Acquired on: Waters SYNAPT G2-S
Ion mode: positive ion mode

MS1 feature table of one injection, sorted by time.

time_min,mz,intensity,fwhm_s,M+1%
2.64,142.953,1.6e2,5,-
2.64,298.829,1.4e2,11,-
2.64,193.897,1.2e2,8,-
2.64,168.946,9.9e1,11,-
2.65,218.918,3.5e2,13,-
2.65,307.848,1.9e2,6,-
2.65,112.963,1.7e2,9,-
2.65,158.967,9.7e1,25,-
2.65,168.913,9.1e1,8,-
2.67,178.902,1.8e2,5,-
2.67,218.857,1.7e2,12,-
2.67,189.917,1.2e2,7,-
2.68,102.008,5.1e2,5,-
2.68,136.915,2.7e2,7,-
2.68,209.974,1.8e2,7,-
2.68,184.916,1.2e2,4,-
2.68,162.930,1.1e2,8,-
2.68,429.226,6.4e1,9,-
2.70,167.909,3.3e2,6,-
2.70,179.982,2.3e2,10,-
2.70,141.929,2.0e2,8,-
2.70,173.924,8.2e1,7,-
2.71,158.954,4.2e2,20,-
2.71,113.934,2.1e2,7,-
2.71,96.967,1.8e2,10,-
2.71,176.976,1.5e2,8,-
2.71,55.932,8.2e1,10,-
2.75,117.930,4.2e2,12,-
2.75,208.932,1.9e2,9,-
2.75,275.872,1.7e2,16,-
2.75,163.032,1.3e2,12,-
2.76,241.870,2.2e2,9,-
2.76,197.119,1.9e2,12,-
2.76,183.923,1.2e2,13,-
2.76,173.862,1.2e2,9,-
2.76,154.983,9.9e1,13,-
2.76,331.829,9.7e1,9,-
2.78,177.118,2.2e2,9,-
2.78,272.867,1.6e2,9,-
2.79,217.850,2.1e2,9,-
2.79,210.924,1.5e2,10,-
2.79,143.953,1.4e2,25,-
2.79,114.979,1.2e2,12,-
2.79,161.092,1.2e2,9,-
2.79,234.853,1.2e2,3,-
2.79,221.883,5.2e1,9,-
2.80,280.086,3.9e2,21,-
2.80,98.980,1.2e2,3,-
2.80,256.878,1.1e2,7,-
2.81,137.958,3.0e2,15,-
2.81,99.964,2.9e2,5,-
2.81,207.975,1.8e2,14,-
2.81,152.050,1.2e2,4,-
2.82,99.965,1.3e2,4,-
2.82,158.088,7.2e1,4,-
2.82,184.917,6.7e1,2,-
2.82,136.056,2.1e2,6,-
2.82,118.082,1.9e2,4,-
2.82,193.910,1.3e2,5,-
2.82,245.884,1.2e2,8,-
2.82,194.944,1.1e2,13,-
2.84,213.878,2.8e2,13,-
2.84,262.848,1.9e2,5,-
2.84,142.956,1.4e2,9,-
2.84,154.959,1.0e2,4,-
2.85,138.967,1.7e2,11,-
2.85,121.966,1.6e2,17,-
2.85,115.958,1.5e2,6,-
2.85,138.959,3.7e2,2,-
2.85,78.981,1.7e2,7,-
2.87,219.045,2.6e2,4,-
2.87,138.945,1.8e2,6,-
2.88,223.898,2.2e2,8,-
2.88,143.955,1.6e2,9,-
2.88,190.936,1.0e2,6,-
2.89,139.956,2.8e2,6,-
2.89,124.950,1.6e2,14,-
2.89,429.219,1.6e2,8,-
2.89,170.088,1.6e2,7,-
2.89,202.885,1.2e2,7,-
2.91,141.977,2.4e2,13,-
2.91,201.879,1.2e2,15,-
2.92,114.959,3.1e2,8,-
2.92,181.978,3.1e2,7,-
2.92,98.966,2.6e2,9,-
2.92,177.950,1.3e2,6,-
2.95,114.979,1.5e2,21,-
2.95,178.901,9.5e1,5,-
2.95,125.981,9.4e1,7,-
2.96,241.873,3.0e2,10,-
2.96,137.960,2.4e2,6,-
2.96,94.961,1.9e2,10,-
2.96,260.925,1.4e2,7,-
2.96,150.905,1.3e2,6,-
2.96,247.881,1.3e2,16,-
2.96,96.967,9.4e1,8,-
2.96,179.056,7.1e1,5,-
2.97,214.907,3.2e2,9,-
2.97,213.880,1.5e2,7,-
2.97,197.120,1.1e2,4,-
